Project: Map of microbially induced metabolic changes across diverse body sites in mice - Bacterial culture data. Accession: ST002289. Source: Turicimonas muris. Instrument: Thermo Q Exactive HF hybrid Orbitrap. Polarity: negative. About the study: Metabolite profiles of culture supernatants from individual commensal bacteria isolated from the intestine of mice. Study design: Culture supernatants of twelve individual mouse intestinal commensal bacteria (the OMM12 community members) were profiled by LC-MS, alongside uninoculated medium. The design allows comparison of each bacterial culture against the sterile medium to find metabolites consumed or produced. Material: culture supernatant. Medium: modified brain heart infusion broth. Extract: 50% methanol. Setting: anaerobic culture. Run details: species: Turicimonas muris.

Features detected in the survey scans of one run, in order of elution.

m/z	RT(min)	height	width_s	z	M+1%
118.926	0.71	1.6e4	4	-	-
261.774	0.71	1.5e4	4	-	-
269.787	0.71	1.4e4	3	-	-
290.852	0.71	1.4e4	4	-	-
263.771	0.71	1.4e4	8	-	-
183.855	0.71	1.3e4	5	-	-
218.824	0.71	1.3e4	3	-	-
228.853	0.71	1.1e4	4	-	-
263.821	0.71	1.1e4	4	-	-
98.949	0.73	1.1e5	4	-	-
187.941	0.73	9.8e4	8	1	2
198.863	0.73	9.0e4	4	-	-
194.905	0.73	6.8e4	3	-	-
245.848	0.73	6.6e4	4	-	-
273.901	0.73	5.8e4	3	-	-
199.850	0.73	5.0e4	13	-	-
232.931	0.73	4.5e4	8	1	16
100.914	0.73	4.1e4	4	-	-
202.856	0.73	4.0e4	4	-	-
100.952	0.73	3.7e4	2	-	-
100.945	0.73	3.6e4	2	-	-
205.914	0.73	3.0e4	2	-	-
242.853	0.73	3.0e4	4	-	-
193.929	0.73	2.7e4	2	-	-
300.783	0.73	2.2e4	3	-	-
303.988	0.73	2.2e4	3	-	-
307.879	0.73	2.1e4	4	1	25
229.936	0.73	2.1e4	7	-	-
224.802	0.73	1.9e4	9	-	-
218.816	0.73	1.5e4	4	-	-
331.855	0.73	1.5e4	5	-	-
220.813	0.73	1.4e4	5	-	-
106.986	0.73	1.3e4	3	-	-
293.781	0.73	1.2e4	3	-	-
114.934	0.74	1.0e5	7	-	-
157.900	0.74	1.0e5	6	1	14
94.004	0.74	8.6e4	6	-	-
118.926	0.74	4.8e4	6	-	-
416.702	0.74	3.4e4	5	-	-
176.874	0.74	2.5e4	6	-	-
400.700	0.74	2.0e4	5	-	-
230.868	0.74	2.0e4	8	-	-
328.777	0.74	1.5e4	4	-	-
186.924	0.75	2.2e4	4	-	-
140.931	0.75	1.8e4	4	-	-
226.829	0.76	5.1e4	5	-	-
399.700	0.76	4.4e4	5	-	-
275.832	0.78	6.4e4	5	-	-
316.777	0.78	5.5e4	5	-	-
217.853	0.78	3.5e4	6	1	8
317.778	0.78	2.1e4	5	-	-
299.775	0.78	2.0e4	7	-	-
214.858	0.78	1.6e4	6	-	-
234.927	0.78	1.2e4	3	-	-
183.897	0.79	7.2e4	5	-	-
154.980	0.79	4.8e4	4	-	-
137.904	0.79	2.9e4	5	-	-
185.895	0.79	2.8e4	5	-	-
277.830	0.79	2.6e4	5	-	-
206.903	0.79	2.3e4	4	-	-
185.894	0.79	2.1e4	5	-	-
273.977	0.79	1.5e4	4	-	-
344.813	0.79	1.3e4	4	-	-
159.869	0.79	1.2e4	3	-	-
224.802	0.80	8.8e4	5	-	-
178.880	0.80	8.8e4	5	-	-
61.988	0.80	7.3e4	8	-	-
249.807	0.80	5.2e4	5	-	-
180.878	0.80	3.5e4	3	-	-
157.870	0.80	3.4e4	4	-	-
190.842	0.80	2.2e4	3	-	-
93.009	0.80	2.1e4	5	-	-
161.913	0.80	2.0e4	4	-	-
234.831	0.80	1.9e4	3	-	-
57.975	0.80	1.7e4	6	-	-
294.830	0.80	1.7e4	7	-	-
231.032	0.80	1.6e4	4	-	-
244.003	0.81	9.7e4	3	-	-
217.016	0.81	8.3e4	3	-	-
108.935	0.81	7.2e4	5	-	-
318.736	0.81	6.7e4	5	-	-
138.019	0.81	5.9e4	3	-	-
157.872	0.81	5.3e4	4	-	-
121.913	0.81	3.6e4	2	-	-
215.001	0.81	3.4e4	4	-	-
226.801	0.81	3.3e4	5	-	-
110.933	0.81	3.1e4	5	-	-
151.947	0.81	2.9e4	4	-	-
152.925	0.81	1.9e4	3	-	-
226.799	0.81	1.4e4	5	-	-
64.945	0.81	1.2e4	4	-	-
98.906	0.81	1.2e4	4	-	-
228.797	0.81	1.1e4	5	-	-
100.926	0.83	5.4e4	3	1	6
106.041	0.83	1.7e4	4	-	-
160.918	0.83	1.7e4	2	-	-
228.853	0.83	1.5e4	6	-	-
178.050	0.83	1.3e4	10	-	-
293.175	0.83	1.2e4	4	-	-
127.039	0.84	5.9e4	2	-	-
189.920	0.84	5.5e4	3	-	-
131.071	0.84	5.3e4	3	-	-
454.983	0.84	4.5e4	2	1	27
101.941	0.84	3.2e4	4	-	-
158.045	0.84	3.1e4	2	-	-
187.097	0.84	2.8e4	3	-	-
97.931	0.84	2.6e4	10	-	-
145.931	0.84	2.1e4	4	-	-
118.924	0.84	1.7e4	12	-	-
136.051	0.84	1.5e4	5	-	-
83.930	0.84	1.3e4	10	-	-
138.055	0.85	5.0e4	3	-	-
117.055	0.85	4.5e4	3	-	-
171.011	0.85	3.4e4	2	-	-
124.040	0.85	2.4e4	3	-	-
198.058	0.85	1.8e4	2	-	-
145.050	0.87	8.4e4	5	1	5
125.024	0.87	6.2e4	3	-	-
162.055	0.87	2.9e4	6	-	-
173.081	0.87	1.2e4	5	-	-
313.835	0.88	4.6e4	11	1	11
329.232	0.88	4.4e4	9	1	19
122.024	0.88	3.7e4	3	-	-
235.819	0.88	3.6e4	4	-	-
110.035	0.89	2.0e4	10	-	-
310.840	0.89	2.0e4	11	1	13
184.061	0.89	1.7e4	7	-	-
241.028	0.89	1.3e4	5	-	-
140.035	0.90	6.1e4	6	-	-
110.024	0.90	4.2e4	5	-	-
214.086	0.90	2.6e4	4	-	-
225.112	0.90	1.6e4	6	-	-
289.972	0.90	1.5e4	4	-	-
153.030	0.90	1.4e4	4	-	-
229.032	0.92	1.1e5	4	1	6
161.045	0.92	1.0e5	4	-	-
109.029	0.92	8.9e4	3	-	-
260.969	0.92	8.6e4	4	1	10
153.019	0.92	2.9e4	3	-	-
187.097	0.92	2.7e4	4	-	-
114.019	0.92	2.4e4	2	-	-
245.006	0.92	1.4e4	4	-	-
323.882	0.92	1.4e4	3	-	-
321.885	0.92	1.3e4	3	-	-
305.967	0.92	1.3e4	4	-	-
299.160	0.92	1.1e4	3	-	-
183.933	0.93	9.3e4	10	-	-
156.102	0.93	8.5e4	4	1	7
128.035	0.93	6.2e4	8	1	5
202.964	0.93	4.4e4	4	-	-
171.027	0.93	3.6e4	4	-	-
84.009	0.93	2.9e4	12	-	-
157.967	0.93	2.5e4	3	-	-
193.815	0.93	1.7e4	9	-	-
139.944	0.93	1.6e4	6	-	-
300.016	0.93	1.4e4	3	-	-
246.846	0.93	1.4e4	8	-	-
244.849	0.93	1.3e4	5	-	-
157.930	0.93	1.3e4	3	-	-
146.938	0.94	8.2e4	12	-	-
83.025	0.94	7.7e4	2	-	-
128.959	0.94	3.8e4	11	-	-
201.801	0.94	3.5e4	10	-	-
197.045	0.94	3.0e4	4	-	-
185.962	0.94	2.7e4	5	-	-
163.039	0.94	2.7e4	5	1	13
309.144	0.94	2.1e4	5	-	-
235.925	0.94	1.4e4	11	-	-
116.035	0.94	1.4e4	6	-	-
283.074	0.94	1.1e4	3	-	-
190.928	0.95	1.0e5	11	1	3
200.128	0.95	8.9e4	4	1	9
131.034	0.95	7.1e4	4	-	-
233.048	0.95	3.9e4	5	1	9
295.735	0.95	3.2e4	6	1	10
318.206	0.95	2.4e4	4	1	19
87.008	0.95	2.1e4	13	-	-
185.045	0.95	1.1e4	5	-	-
100.914	0.97	2.8e4	12	-	-
137.035	0.97	2.7e4	13	-	-
115.897	0.97	2.4e4	12	-	-
330.103	0.97	2.1e4	14	-	-
137.024	0.97	2.0e4	7	-	-
182.988	0.97	1.9e4	4	-	-
299.729	0.97	1.4e4	7	-	-
255.821	0.97	1.3e4	14	-	-
257.818	0.97	1.2e4	11	-	-
279.875	0.97	1.2e4	5	-	-
236.816	0.98	4.9e4	8	-	-
201.957	0.98	3.3e4	6	-	-
243.898	0.98	2.9e4	5	-	-
155.865	0.98	2.8e4	9	-	-
253.793	0.98	2.8e4	7	-	-
71.014	0.98	2.1e4	5	-	-
155.011	0.98	1.9e4	5	-	-
245.896	0.98	1.9e4	4	-	-
124.040	0.98	1.8e4	5	-	-
255.790	0.98	1.8e4	7	-	-
232.824	0.98	1.7e4	8	-	-
153.868	0.99	4.5e4	10	-	-
119.034	0.99	3.2e4	5	-	-
207.050	1.00	1.5e4	7	-	-
203.001	1.03	4.1e4	8	-	-
110.997	1.03	1.2e4	5	-	-
118.004	1.04	4.8e4	7	-	-
143.951	1.04	1.5e4	8	-	-
188.985	1.05	6.0e4	8	1	5
157.011	1.05	4.7e4	8	-	-
136.862	1.05	2.4e4	20	-	-
59.013	1.05	2.2e4	5	-	-
172.946	1.05	1.6e4	8	-	-
111.041	1.05	1.4e4	10	-	-
189.949	1.05	1.4e4	6	-	-
132.867	1.07	1.0e5	18	-	-
134.864	1.07	6.1e4	13	-	-
155.873	1.07	5.1e4	11	-	-
134.865	1.07	3.8e4	16	-	-
247.808	1.07	1.5e4	13	-	-
100.914	1.08	2.5e4	15	-	-
115.897	1.08	2.2e4	11	-	-
359.032	1.08	1.7e4	5	1	16
94.004	1.09	7.3e4	10	-	-
169.834	1.09	2.6e4	17	-	-
157.872	1.09	2.0e4	10	-	-
112.017	1.09	2.0e4	11	-	-
215.972	1.09	1.8e4	8	-	-
157.871	1.09	1.7e4	11	-	-
100.952	1.11	2.7e4	10	-	-
133.050	1.11	1.8e4	8	-	-
290.175	1.11	1.1e4	11	1	19
179.055	1.13	8.4e4	9	1	6
115.040	1.13	2.9e4	9	-	-
186.113	1.13	2.3e4	13	1	12
151.947	1.13	2.1e4	15	-	-
73.029	1.13	1.9e4	9	-	-
97.029	1.13	1.2e4	9	-	-
90.009	1.14	6.0e4	5	-	-
428.184	1.14	3.5e4	11	1	20
100.926	1.14	1.7e4	3	-	-
102.985	1.17	2.6e4	5	-	-
117.928	1.17	2.6e4	3	-	-
84.009	1.17	2.5e4	12	-	-
131.034	1.19	5.2e4	11	1	6
440.968	1.19	1.4e4	8	1	21
100.926	1.21	2.1e4	8	-	-
100.914	1.22	2.1e4	14	-	-
115.897	1.22	1.8e4	15	-	-
262.144	1.27	2.4e4	8	1	18
100.926	1.27	1.8e4	3	-	-
166.050	1.31	1.9e4	7	-	-
111.008	1.31	1.6e4	5	-	-
212.038	1.31	1.3e4	7	-	-
244.920	1.31	1.1e4	8	-	-
111.045	1.33	1.2e4	8	-	-
186.022	1.35	6.4e4	7	1	7
142.033	1.35	6.3e4	6	1	5
108.045	1.35	1.1e4	7	-	-
186.076	1.36	1.2e5	8	1	8
142.087	1.37	4.1e4	7	1	8
83.025	1.38	5.3e4	15	-	-
100.926	1.38	1.9e4	12	-	-
100.914	1.38	1.9e4	8	-	-
212.936	1.38	1.8e4	20	-	-
328.808	1.40	4.3e4	25	-	-
202.907	1.40	1.9e4	18	-	-
163.897	1.40	1.5e4	33	-	-
141.019	1.41	5.1e4	28	1	6
84.009	1.41	3.7e4	8	-	-
212.092	1.41	1.2e4	16	-	-
95.025	1.42	2.1e4	25	-	-
218.085	1.42	1.8e4	9	-	-
281.123	1.43	5.3e4	17	-	-
344.123	1.43	2.6e4	8	1	21
172.061	1.43	1.9e4	8	-	-
129.055	1.43	1.3e4	20	-	-
287.087	1.45	2.5e4	17	1	16
114.056	1.47	5.7e4	8	1	5
184.006	1.47	1.2e4	5	-	-
84.009	1.48	5.3e4	5	-	-
218.048	1.52	4.7e4	8	-	-
154.050	1.52	4.3e4	11	-	-
234.112	1.52	3.6e4	11	1	16
100.914	1.52	3.5e4	8	-	-
115.897	1.52	2.9e4	8	-	-
259.107	1.52	2.9e4	17	1	15
139.944	1.52	2.1e4	29	-	-
238.107	1.52	1.3e4	14	-	-
100.926	1.52	1.2e4	3	-	-
100.952	1.53	3.0e4	8	-	-
297.133	1.53	2.4e4	17	1	17
130.050	1.53	1.3e4	13	-	-
83.025	1.55	5.5e4	7	-	-
100.926	1.55	1.7e4	3	-	-
241.107	1.55	1.7e4	18	1	13
184.934	1.55	1.5e4	20	-	-
144.955	1.56	1.8e4	11	-	-
115.943	1.57	3.3e4	10	1	9
204.040	1.57	2.4e4	8	1	10
75.008	1.57	1.7e4	5	-	-
100.926	1.57	1.6e4	3	-	-
244.849	1.57	1.3e4	14	-	-
84.990	1.57	1.3e4	14	-	-
152.035	1.59	3.3e4	7	-	-
382.197	1.59	1.6e4	12	1	21
246.846	1.59	1.4e4	16	-	-
382.149	1.59	1.1e4	10	-	-
234.076	1.60	4.5e4	8	1	13
115.897	1.60	3.4e4	9	-	-
144.891	1.60	1.8e4	20	-	-
257.113	1.60	1.6e4	9	-	-
173.962	1.61	6.3e4	9	-	-
100.914	1.61	4.1e4	4	-	-
306.093	1.61	3.4e4	26	-	-
117.928	1.61	2.5e4	36	-	-
100.926	1.61	1.6e4	3	-	-
157.967	1.61	1.5e4	11	-	-
83.025	1.62	6.5e4	7	-	-
146.927	1.62	2.6e4	27	-	-
96.960	1.62	1.8e4	14	-	-
247.962	1.62	1.7e4	10	-	-
144.890	1.62	1.4e4	10	-	-
215.001	1.62	1.3e4	13	-	-
131.034	1.64	1.1e5	9	1	5
237.978	1.64	5.9e4	4	-	-
190.964	1.64	5.2e4	14	-	-
93.009	1.64	3.6e4	15	-	-
269.916	1.64	3.3e4	4	-	-
100.953	1.64	2.9e4	2	-	-
115.944	1.64	2.2e4	4	-	-
100.926	1.64	2.1e4	6	-	-
247.998	1.64	1.8e4	9	-	-
185.962	1.64	1.5e4	10	-	-
333.109	1.64	1.3e4	13	1	22
362.971	1.64	1.2e4	4	-	-
330.832	1.64	1.2e4	5	-	-
191.973	1.64	1.2e4	4	-	-
184.097	1.65	8.3e4	6	1	8
241.118	1.65	7.2e4	7	-	-
202.108	1.65	2.4e4	10	1	9
128.928	1.65	1.4e4	31	-	-
257.149	1.65	1.4e4	13	-	-
100.952	1.66	3.3e4	3	-	-
172.007	1.67	5.9e4	4	1	6
184.061	1.67	3.5e4	14	-	-
144.066	1.67	3.3e4	6	-	-
144.955	1.67	1.6e4	11	-	-
309.999	1.67	1.2e4	4	-	-
100.952	1.68	4.6e4	13	-	-
102.937	1.68	3.8e4	32	-	-
115.943	1.68	2.7e4	3	-	-
268.025	1.68	1.7e4	5	-	-
101.006	1.68	1.3e4	4	-	-
117.042	1.69	8.5e4	3	-	-
271.931	1.69	2.7e4	7	1	12
115.897	1.69	1.7e4	6	-	-
100.926	1.69	1.5e4	14	-	-
224.017	1.69	1.2e4	5	-	-
116.681	1.71	1.1e4	3	-	-
279.856	1.72	6.4e4	10	-	-
171.831	1.73	3.3e4	10	-	-
117.045	1.73	3.3e4	5	-	-
116.681	1.73	1.9e4	3	-	-
241.883	1.73	1.6e4	8	-	-
277.859	1.74	6.1e4	12	-	-
273.977	1.74	4.4e4	9	1	8
117.029	1.74	3.9e4	4	-	-
281.853	1.74	2.4e4	9	-	-
116.035	1.74	1.9e4	9	-	-
218.084	1.74	1.7e4	8	-	-
117.008	1.75	4.2e4	6	3	18
171.830	1.75	2.2e4	12	-	-
238.925	1.75	1.4e4	16	-	-
73.018	1.76	2.0e4	5	-	-
229.936	1.76	1.2e4	15	-	-
274.999	1.76	1.2e4	11	-	-
116.992	1.77	4.5e4	2	3	19
154.943	1.77	1.6e4	12	-	-
117.028	1.78	6.2e4	2	-	-
118.025	1.78	2.3e4	16	-	-
74.033	1.79	6.9e4	14	-	-
117.010	1.79	5.6e4	5	-	-
100.012	1.79	4.6e4	14	-	-
116.681	1.79	2.4e4	4	-	-
116.714	1.79	2.3e4	5	-	-
73.041	1.79	2.2e4	9	-	-
117.325	1.79	1.9e4	6	-	-
116.688	1.79	1.7e4	6	-	-
117.351	1.79	1.4e4	4	-	-
117.008	1.80	5.5e4	4	3	12
100.952	1.80	3.6e4	4	-	-
333.962	1.80	2.7e4	12	-	-
93.009	1.80	2.5e4	7	-	-
215.037	1.80	2.4e4	30	-	-
73.041	1.80	2.2e4	12	-	-
217.002	1.80	2.0e4	11	-	-
118.046	1.80	1.7e4	12	-	-
271.962	1.80	1.2e4	17	-	-
274.004	1.80	1.2e4	7	-	-
218.942	1.81	1.2e5	13	-	-
117.029	1.81	4.9e4	2	1	6
